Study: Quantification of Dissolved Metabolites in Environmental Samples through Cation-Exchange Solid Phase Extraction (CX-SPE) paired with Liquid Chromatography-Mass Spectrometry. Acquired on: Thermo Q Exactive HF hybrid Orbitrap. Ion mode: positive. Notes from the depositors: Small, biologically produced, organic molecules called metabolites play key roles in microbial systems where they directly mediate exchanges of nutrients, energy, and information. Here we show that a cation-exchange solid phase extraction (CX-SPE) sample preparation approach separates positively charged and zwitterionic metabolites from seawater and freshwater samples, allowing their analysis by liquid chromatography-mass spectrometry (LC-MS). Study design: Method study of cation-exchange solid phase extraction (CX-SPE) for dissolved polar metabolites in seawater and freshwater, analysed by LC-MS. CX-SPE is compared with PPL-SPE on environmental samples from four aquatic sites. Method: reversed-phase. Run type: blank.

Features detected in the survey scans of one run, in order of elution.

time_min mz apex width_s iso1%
10.59 288.233 1.6e5 4 20
10.59 293.175 1.1e5 4 -
10.60 293.212 1.3e5 5 -
10.62 453.258 1.2e5 3 33
10.62 153.994 6.8e4 327 -
10.62 95.050 2.3e5 13 -
10.63 233.194 3.6e5 4 16
10.65 279.160 4.7e5 6 17
10.65 388.212 3.6e5 7 25
10.65 360.181 3.2e5 7 22
10.65 105.034 1.2e5 7 -
10.66 343.155 4.3e5 7 23
10.66 111.021 3.7e5 2 -
10.66 324.217 1.3e5 6 -
10.66 502.349 8.7e4 5 -
10.66 164.079 6.9e4 7 -
10.67 102.092 1.6e5 5 -
10.67 480.336 9.5e4 6 -
10.68 188.564 3.0e5 4 -
10.68 277.180 1.3e5 4 -
10.68 458.323 1.1e5 4 44
10.68 219.607 9.7e4 3 -
10.68 556.443 7.5e4 4 -
10.68 222.540 6.7e4 12 -
10.69 436.310 6.7e4 5 -
10.69 301.141 1.5e5 6 21
10.69 512.417 1.0e5 4 27
10.70 468.390 1.5e5 3 22
10.70 205.086 6.6e4 4 -
10.71 424.364 2.1e5 3 29
10.71 271.206 2.0e5 3 24
10.71 124.041 1.2e5 15 -
10.71 285.113 7.8e4 4 -
10.71 228.233 1.1e5 5 -
10.71 162.547 6.9e4 65 -
10.72 111.021 3.7e5 4 -
10.72 363.311 7.3e4 3 -
10.73 336.311 2.0e5 3 24
10.73 380.338 1.8e5 4 32
10.73 319.285 1.1e5 4 25
